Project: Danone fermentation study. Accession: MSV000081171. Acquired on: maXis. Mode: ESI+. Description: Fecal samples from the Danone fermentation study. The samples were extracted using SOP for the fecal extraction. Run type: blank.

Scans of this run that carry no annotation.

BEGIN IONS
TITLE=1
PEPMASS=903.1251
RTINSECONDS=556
903.128 999
901.614 96
901.493 19
901.142 86
900.651 228
900.148 135
899.755 29
899.652 28
899.583 17
899.504 21
899.132 46
873.828 19
852.407 23
851.610 21
830.081 21
741.710 17
734.653 23
733.648 49
732.654 58
469.334 18
454.286 21
360.747 21
331.220 24
313.201 19
295.199 18
273.200 19
255.160 24
244.168 28
233.172 41
195.149 17
188.122 21
175.134 46
157.105 28
117.088 79
115.082 25
87.046 20
END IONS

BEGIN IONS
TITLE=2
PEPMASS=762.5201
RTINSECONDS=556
762.512 999
760.539 292
760.029 243
758.517 114
739.520 111
738.497 189
679.475 128
583.393 112
564.377 126
563.383 123
505.341 134
496.343 125
496.314 125
467.315 132
447.291 260
438.285 100
409.269 277
389.256 160
364.250 105
233.174 117
186.123 128
175.134 167
157.123 315
115.073 275
99.079 199
87.044 216
END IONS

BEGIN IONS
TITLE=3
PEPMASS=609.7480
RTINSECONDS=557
609.745 999
608.161 72
608.059 67
606.693 85
605.409 72
524.859 64
439.223 82
407.247 88
371.241 77
325.290 103
315.201 88
312.330 69
305.827 85
295.222 67
283.286 75
273.191 167
271.160 69
267.177 111
255.135 67
247.829 100
244.130 69
186.124 193
175.134 93
117.090 206
END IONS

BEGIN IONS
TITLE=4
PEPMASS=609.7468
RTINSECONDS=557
609.747 999
607.536 61
607.398 63
606.426 46
604.574 48
602.875 38
588.980 60
579.289 47
551.353 47
496.329 43
481.235 43
458.278 48
426.189 48
337.105 51
331.231 109
325.285 37
302.211 47
233.176 55
216.144 41
215.145 39
206.138 35
175.133 126
164.073 37
157.121 51
133.103 35
115.071 41
99.082 47
87.042 38
END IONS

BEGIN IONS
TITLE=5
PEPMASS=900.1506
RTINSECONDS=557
900.142 999
898.646 155
897.714 226
897.569 213
896.715 324
895.703 351
890.155 133
865.542 124
842.256 138
841.932 147
838.836 160
816.054 151
815.041 209
786.538 151
741.981 124
733.645 124
733.515 129
732.650 480
603.408 200
586.004 142
546.212 124
542.987 155
474.844 129
311.193 169
190.902 182
186.122 271
175.136 386
159.139 209
158.132 182
119.085 151
117.092 169
99.081 155
87.043 124
81.032 209
END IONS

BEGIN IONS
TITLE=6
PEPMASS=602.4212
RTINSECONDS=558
599.417 272
563.362 215
546.338 289
531.363 256
505.281 248
496.331 223
467.803 231
458.301 215
457.301 239
379.244 215
366.269 198
366.143 206
351.181 231
342.231 190
337.104 355
302.208 405
287.073 190
280.983 281
273.695 281
273.186 330
267.176 264
248.158 215
247.833 297
247.044 198
236.205 198
215.146 495
214.139 215
186.118 223
186.102 206
165.165 215
118.092 215
117.088 999
101.074 206
81.031 941
END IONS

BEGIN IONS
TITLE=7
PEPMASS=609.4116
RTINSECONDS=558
609.415 999
607.409 44
604.337 47
565.395 55
554.377 43
487.332 55
450.912 45
389.224 43
369.230 41
365.140 68
351.738 41
341.709 47
325.317 44
260.188 40
258.165 45
247.827 61
219.171 47
206.144 43
188.061 43
186.123 48
175.133 67
162.906 51
157.094 41
117.090 75
113.135 44
82.037 41
81.034 121
END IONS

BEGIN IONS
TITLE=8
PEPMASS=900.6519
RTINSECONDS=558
900.664 999
899.142 459
898.660 221
897.694 169
897.376 125
896.702 290
896.638 134
895.115 147
853.572 221
842.535 147
816.059 134
815.035 216
795.544 195
782.038 156
743.330 186
741.986 130
733.654 173
732.646 272
732.609 125
705.475 138
587.549 138
570.965 121
394.251 130
349.264 156
320.236 143
313.200 151
302.834 130
273.184 229
244.158 125
234.183 186
233.177 307
225.137 151
215.148 584
175.133 195
165.111 143
117.090 182
END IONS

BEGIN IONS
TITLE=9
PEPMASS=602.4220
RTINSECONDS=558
600.648 337
599.400 493
574.889 324
530.895 376
447.289 324
431.270 350
416.276 389
409.212 506
388.244 376
379.678 389
359.186 350
348.889 649
348.258 376
319.216 480
289.177 610
281.018 389
267.174 480
247.833 493
243.010 350
233.175 999
215.143 947
215.030 519
197.012 415
186.120 649
185.121 376
177.110 454
137.105 376
117.091 947
101.071 415
99.080 700
81.031 960
END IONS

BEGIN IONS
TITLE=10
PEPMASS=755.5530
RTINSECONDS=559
737.505 495
680.469 332
679.453 320
621.418 395
612.423 375
563.373 530
554.367 401
525.851 378
525.354 398
505.339 452
496.836 733
496.333 699
467.812 364
467.308 947
447.294 673
438.288 747
409.270 999
389.257 598
380.748 323
380.245 564
302.210 366
273.188 435
267.180 355
247.831 535
233.176 381
215.162 358
215.144 332
186.123 309
175.133 773
157.122 710
117.090 713
115.074 309
101.096 386
99.081 684
87.045 455
81.031 521
END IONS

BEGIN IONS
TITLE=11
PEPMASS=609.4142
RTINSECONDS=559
609.411 999
607.416 45
606.959 54
575.438 50
561.372 47
496.338 54
495.838 50
487.326 41
447.448 40
445.260 38
422.286 48
383.266 50
355.254 62
331.227 61
327.863 40
312.671 48
271.185 35
265.194 37
233.178 55
218.188 38
215.143 81
205.883 35
197.135 45
186.111 54
179.115 41
123.080 41
101.068 70
81.032 55
END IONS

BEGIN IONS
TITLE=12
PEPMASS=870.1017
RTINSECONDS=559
870.094 89
868.125 29
867.618 43
850.582 46
850.068 59
849.583 46
710.674 39
595.284 69
594.276 372
593.275 999
592.269 344
564.241 33
534.257 301
533.255 627
531.235 33
520.248 39
519.245 41
506.229 28
505.224 43
492.251 50
461.230 86
460.222 154
459.218 92
447.214 34
445.206 31
433.233 24
432.187 23
431.178 32
371.237 21
117.090 27
87.044 66
END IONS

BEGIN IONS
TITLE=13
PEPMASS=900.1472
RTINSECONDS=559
900.141 999
898.400 71
898.167 77
897.666 177
896.723 118
892.143 65
881.685 69
879.106 75
876.703 73
814.524 67
755.554 67
735.450 93
732.643 185
662.492 73
615.431 75
611.414 73
564.031 81
544.895 73
467.352 63
423.391 65
389.244 85
338.109 67
291.217 91
263.965 79
262.059 67
255.161 89
244.174 97
175.133 152
160.113 104
117.089 150
115.077 65
101.100 73
99.080 93
87.043 144
END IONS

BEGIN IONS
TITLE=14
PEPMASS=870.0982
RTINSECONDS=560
870.092 254
868.135 26
867.623 27
850.597 26
850.074 45
849.573 48
711.673 30
710.664 59
595.283 73
594.278 396
593.276 999
593.198 45
592.269 385
535.259 30
534.256 187
533.254 676
533.186 32
532.249 37
519.241 57
517.219 25
506.232 35
505.225 55
492.257 52
462.239 26
461.235 83
460.224 160
459.216 136
447.220 31
446.211 25
445.205 33
365.125 28
337.105 32
203.131 42
117.091 34
99.082 25
87.043 69
END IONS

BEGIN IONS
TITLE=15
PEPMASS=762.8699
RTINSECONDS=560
762.872 999
761.240 328
760.033 178
757.190 344
737.498 438
680.462 178
679.454 318
679.402 201
621.421 227
583.389 273
563.369 198
554.365 247
496.831 315
496.350 253
447.292 273
438.793 269
438.296 324
409.267 561
364.251 198
331.227 208
325.913 211
305.875 214
273.184 195
267.182 259
233.176 253
215.144 175
175.132 584
117.091 522
101.100 178
99.080 266
87.044 201
END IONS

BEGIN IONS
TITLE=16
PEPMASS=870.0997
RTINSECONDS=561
870.104 318
868.126 40
867.625 41
850.592 33
850.070 37
849.574 70
710.671 77
595.284 66
594.281 340
593.275 999
592.267 302
591.265 20
577.253 22
535.268 38
534.259 245
533.256 521
532.246 33
519.242 64
505.221 88
492.250 43
474.244 21
461.235 101
460.226 115
459.213 128
447.216 31
445.199 20
207.129 21
203.129 39
87.044 88
END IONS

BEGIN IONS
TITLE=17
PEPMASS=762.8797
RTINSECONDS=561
761.219 283
761.039 345
760.543 583
737.495 721
679.452 287
612.425 345
563.374 371
554.380 446
545.355 318
525.852 398
525.341 380
505.337 583
496.834 278
496.330 385
467.312 283
447.308 742
364.248 331
363.918 287
325.214 477
313.200 389
302.715 287
233.177 309
175.132 460
117.090 999
101.095 345
101.069 455
99.082 636
87.045 592
END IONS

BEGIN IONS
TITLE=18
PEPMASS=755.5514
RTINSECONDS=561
621.418 393
612.419 402
564.386 347
563.380 460
554.874 294
525.347 594
505.330 673
496.828 402
496.328 320
487.335 306
468.314 315
467.808 373
467.312 714
447.293 585
439.290 347
438.796 577
438.289 763
409.768 332
409.268 609
383.266 297
380.246 457
325.218 361
306.208 408
305.875 480
287.194 300
286.857 376
267.175 498
248.165 320
244.167 475
233.176 961
186.124 396
175.135 489
157.120 556
117.092 999
99.080 804
87.046 463
END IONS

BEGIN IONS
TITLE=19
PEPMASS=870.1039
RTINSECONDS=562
870.101 262
868.129 62
867.629 24
850.075 56
849.578 67
710.662 61
595.280 80
594.279 438
593.275 999
592.265 338
565.273 24
564.236 29
561.246 30
548.277 30
535.262 65
534.259 231
533.257 722
532.247 30
531.250 36
520.245 56
519.237 102
506.228 31
505.226 83
492.260 37
474.243 33
461.236 84
460.222 140
459.219 159
447.219 42
446.211 36
433.244 40
365.134 28
287.194 25
280.260 26
203.127 37
87.044 76
END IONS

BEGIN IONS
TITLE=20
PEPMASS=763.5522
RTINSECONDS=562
763.547 945
757.199 481
737.510 335
679.460 999
622.417 346
621.410 578
563.384 405
505.331 556
496.832 373
496.330 357
487.336 626
467.308 643
447.292 740
438.286 389
409.271 351
402.939 556
389.263 686
387.226 373
325.213 357
264.180 475
233.174 611
186.120 335
175.133 470
166.130 513
157.122 616
117.090 616
99.080 773
87.045 459
END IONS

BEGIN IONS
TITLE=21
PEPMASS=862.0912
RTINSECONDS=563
860.449 74
858.625 102
807.586 83
589.334 66
578.396 125
515.328 76
473.319 66
462.832 78
435.306 66
417.249 99
389.241 80
365.131 78
339.064 68
316.713 72
316.205 224
313.728 106
291.215 102
287.182 106
261.174 89
258.160 159
245.171 66
233.179 140
233.157 70
229.141 186
203.126 256
200.122 199
190.909 74
175.132 396
166.129 93
163.096 80
157.117 174
117.090 193
101.093 76
99.082 87
87.044 999
81.032 135
END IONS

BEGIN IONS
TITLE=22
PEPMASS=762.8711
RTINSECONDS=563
762.872 999
760.894 193
759.636 167
738.507 170
737.511 381
679.476 267
621.424 182
612.408 217
505.333 302
496.834 366
496.328 255
467.311 211
447.295 176
439.290 188
438.296 179
389.250 240
363.912 205
351.223 158
267.180 185
247.833 357
186.127 158
175.134 334
117.092 647
101.072 290
99.081 316
87.043 290
END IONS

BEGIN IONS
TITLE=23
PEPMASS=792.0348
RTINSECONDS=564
792.030 980
789.560 999
789.039 801
788.533 405
787.670 311
775.478 330
769.032 349
768.544 518
753.005 320
676.978 358
675.246 292
537.338 339
427.821 349
409.272 302
400.261 320
358.827 358
337.103 396
298.187 330
293.208 302
282.281 339
261.179 311
235.170 302
229.095 320
217.117 339
215.167 415
211.066 302
210.922 368
206.137 292
190.902 688
184.077 405
175.130 386
175.040 311
135.102 452
115.076 443
99.077 302
87.044 490
END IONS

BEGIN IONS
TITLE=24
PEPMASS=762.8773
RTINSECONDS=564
762.875 999
738.502 282
737.497 305
680.483 241
679.460 431
622.417 230
621.423 542
583.393 524
525.858 316
525.354 249
524.336 219
505.332 290
496.332 212
447.292 238
438.290 334
409.270 427
389.251 316
380.251 301
364.257 253
325.237 260
305.878 256
273.184 212
267.180 461
235.161 212
233.174 639
175.129 401
157.125 271
137.106 241
117.091 316
115.072 227
101.071 204
99.081 241
END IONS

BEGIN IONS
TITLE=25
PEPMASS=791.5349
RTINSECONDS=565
791.534 999
789.838 46
789.691 57
789.609 52
789.551 116
789.063 206
789.007 55
788.857 56
788.543 85
787.539 97
782.777 40
758.193 48
747.484 95
669.438 44
621.411 53
595.395 41
458.812 41
311.296 42
293.208 55
255.153 41
235.167 44
233.185 55
228.182 65
215.166 97
206.142 120
194.140 48
177.111 44
175.128 60
158.127 40
157.125 121
136.987 49
117.090 119
115.076 60
108.085 82
100.089 45
END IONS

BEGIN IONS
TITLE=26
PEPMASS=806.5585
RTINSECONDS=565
806.554 999
804.583 190
804.077 101
803.690 98
803.229 130
802.895 117
802.528 140
802.479 59
800.219 62
799.881 75
732.989 62
728.490 96
718.493 75
659.843 112
635.171 89
613.872 66
480.299 64
471.316 62
467.298 69
389.238 62
338.117 64
337.108 119
302.207 112
293.209 75
252.175 94
233.184 128
175.132 119
173.117 82
159.136 59
157.122 107
141.102 64
133.086 66
117.091 167
99.072 123
87.041 121
81.034 59
END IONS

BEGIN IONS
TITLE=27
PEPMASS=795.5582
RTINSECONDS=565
795.560 163
793.492 999
793.066 157
792.872 109
792.809 95
792.537 701
792.119 112
792.039 881
791.965 129
791.914 149
791.532 699
775.509 90
769.557 104
764.177 118
747.485 157
588.337 123
546.339 90
541.396 90
511.260 93
487.322 146
410.394 101
409.298 104
358.813 90
312.230 129
294.205 104
264.180 101
243.020 90
235.163 194
233.176 129
207.144 138
206.133 163
190.904 278
157.119 469
101.098 160
101.072 138
99.078 247
END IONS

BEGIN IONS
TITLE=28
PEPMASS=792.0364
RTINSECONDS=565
792.037 999
790.067 262
789.909 103
789.566 424
789.055 181
788.670 91
788.535 95
769.484 91
769.039 105
747.481 91
733.766 81
503.309 81
481.782 86
429.280 186
409.284 91
337.256 86
331.729 145
293.201 120
265.239 98
264.185 162
251.195 115
233.178 115
206.143 331
191.902 88
187.145 83
184.072 91
157.122 152
119.100 88
117.089 201
115.069 86
108.090 88
101.095 88
99.078 257
95.087 115
87.046 145
81.033 137
END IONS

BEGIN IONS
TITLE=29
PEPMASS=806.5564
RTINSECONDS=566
806.560 999
804.592 144
804.080 170
803.563 38
803.202 44
802.862 40
802.177 44
767.057 42
764.184 53
760.877 38
737.511 66
483.075 38
455.952 38
441.291 38
388.288 35
349.260 56
337.115 45
331.736 40
307.058 51
302.693 41
291.722 38
291.217 37
278.049 40
250.108 35
245.170 48
235.153 38
229.143 59
227.812 48
215.174 38
206.140 57
190.900 73
190.861 51
159.143 75
117.088 94
99.075 41
81.033 48
END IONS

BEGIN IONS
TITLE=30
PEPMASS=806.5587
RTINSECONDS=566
806.557 999
804.874 58
804.814 42
804.583 82
804.518 95
804.083 92
803.716 54
803.554 140
802.618 41
798.463 42
786.039 48
785.545 75
698.456 63
695.584 47
652.516 42
643.570 47
523.356 50
504.227 41
493.405 51
348.226 47
318.228 51
302.228 61
293.192 47
246.871 41
244.161 55
233.181 82
217.129 42
200.124 50
175.138 99
143.073 53
137.106 41
117.091 126
99.080 117
98.900 45
87.045 114
END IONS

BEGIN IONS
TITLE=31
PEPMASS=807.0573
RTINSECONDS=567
807.058 999
805.537 230
805.267 57
805.071 95
804.576 118
804.535 39
804.478 41
804.086 143
802.909 48
798.999 55
786.533 38
785.513 43
780.837 43
778.069 46
719.489 55
707.451 39
604.396 38
585.387 57
380.276 62
328.164 39
300.117 39
295.241 41
235.162 153
229.137 49
215.161 63
215.142 45
206.146 90
183.971 39
175.133 98
157.120 92
149.024 39
145.105 43
117.092 41
99.078 107
87.046 129
END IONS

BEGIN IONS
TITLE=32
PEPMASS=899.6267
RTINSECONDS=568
899.620 589
897.657 134
897.139 180
896.705 138
896.646 508
895.716 191
895.115 127
880.113 148
879.601 385
879.521 134
879.093 265
878.589 399
851.086 180
850.084 215
841.931 201
841.599 205
827.034 141
814.537 131
735.501 194
735.452 148
732.628 152
712.459 134
708.472 187
707.443 134
649.427 134
540.247 169
537.711 152
417.243 131
337.102 180
291.218 138
233.172 173
119.090 159
101.072 127
88.047 120
87.044 999
81.031 131
END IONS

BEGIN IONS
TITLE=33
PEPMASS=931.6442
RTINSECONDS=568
931.645 999
929.674 227
929.426 26
929.180 117
929.124 28
928.681 90
928.265 29
927.593 25
913.644 24
843.611 34
838.136 38
758.018 25
505.323 57
431.170 35
429.268 26
406.319 31
365.133 44
349.254 36
337.103 81
309.129 23
307.183 33
291.218 24
289.235 26
261.152 23
258.160 35
255.151 29
241.192 24
234.176 24
233.174 38
221.082 33
175.133 73
151.057 25
117.091 166
101.075 54
87.045 41
81.031 47
END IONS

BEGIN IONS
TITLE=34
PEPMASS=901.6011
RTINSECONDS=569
901.601 999
900.022 27
899.723 25
899.622 426
899.234 19
899.124 256
898.950 51
897.017 18
880.093 45
879.608 42
879.107 94
878.599 66
865.281 17
856.095 17
850.075 25
849.605 22
815.548 22
815.040 21
735.463 22
533.321 17
457.280 19
445.272 36
429.288 17
365.138 19
337.103 25
320.245 20
302.210 20
258.161 17
243.158 20
229.139 20
203.125 46
175.132 22
117.089 22
115.076 29
87.044 97
81.030 27
END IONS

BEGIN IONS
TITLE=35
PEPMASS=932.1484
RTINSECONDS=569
932.147 999
930.168 124
929.665 134
929.177 98
929.090 23
928.669 57
928.139 39
920.649 26
903.813 21
879.959 17
836.909 17
819.455 17
708.981 19
603.207 17
594.720 22
591.177 19
512.694 17
510.319 22
505.333 19
389.260 18
365.145 24
339.108 20
337.105 63
331.723 17
320.251 20
286.911 18
273.190 29
271.125 17
176.998 18
175.133 44
157.122 32
117.086 23
101.071 21
87.034 19
END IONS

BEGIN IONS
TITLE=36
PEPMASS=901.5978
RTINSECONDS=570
901.600 999
899.972 25
899.902 17
899.620 420
899.533 25
899.270 32
899.125 281
899.002 34
898.922 25
898.150 20
897.629 23
880.096 30
879.602 35
879.471 17
879.103 51
878.604 70
856.106 15
841.916 15
814.554 17
737.509 17
735.611 16
649.418 24
533.330 16
417.244 26
387.947 16
258.163 19
234.178 15
233.176 19
229.144 35
204.132 15
203.128 27
200.123 23
185.120 17
145.088 19
87.044 105
81.032 20
END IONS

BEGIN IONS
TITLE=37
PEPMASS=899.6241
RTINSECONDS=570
899.622 999
897.636 147
897.139 257
896.645 180
895.700 150
893.404 65
882.614 66
879.596 226
879.094 161
878.598 318
856.597 56
850.584 57
849.575 107
842.258 72
841.592 59
827.612 75
734.112 62
700.484 57
591.376 60
417.247 70
338.100 62
287.191 84
261.166 60
258.167 91
255.153 89
241.115 69
233.175 97
229.134 57
215.146 82
203.127 120
175.138 69
87.044 604
81.030 131
END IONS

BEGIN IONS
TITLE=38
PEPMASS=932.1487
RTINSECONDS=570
932.152 999
930.628 194
930.174 91
929.928 19
929.671 186
929.169 197
928.948 15
928.652 16
896.762 16
820.796 24
799.880 19
764.535 25
762.605 15
670.979 20
661.458 20
621.456 17
596.969 14
546.359 25
418.288 16
371.244 19
366.138 23
365.138 20
363.909 20
338.103 18
337.102 32
330.879 20
249.144 23
247.134 14
186.122 24
175.130 28
117.090 41
115.079 20
108.085 25
87.043 30
85.066 19
82.034 15
END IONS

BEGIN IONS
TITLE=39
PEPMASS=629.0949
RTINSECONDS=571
629.095 999
627.454 42
627.106 40
626.440 29
622.497 27
621.790 27
621.429 31
606.310 28
558.428 26
525.847 32
487.331 26
428.268 29
363.920 34
325.219 33
305.869 39
267.167 37
247.830 33
244.171 27
229.144 31
208.920 45
190.899 51
183.954 29
176.098 35
175.131 34
117.090 85
115.112 26
115.072 35
81.032 43
END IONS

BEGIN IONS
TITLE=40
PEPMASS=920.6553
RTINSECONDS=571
917.624 94
917.124 253
916.617 135
790.989 173
789.990 999
678.988 108
677.978 690
657.973 98
566.965 92
565.965 320
563.967 121
545.960 125
454.936 92
453.952 280
451.956 75
431.939 76
341.937 97
339.949 96
331.733 90
321.930 185
319.932 177
313.202 83
302.207 152
299.927 108
273.194 86
250.911 94
248.916 86
247.934 226
244.170 88
229.923 91
215.147 90
186.126 137
175.134 187
117.092 567
115.074 117
87.044 78
END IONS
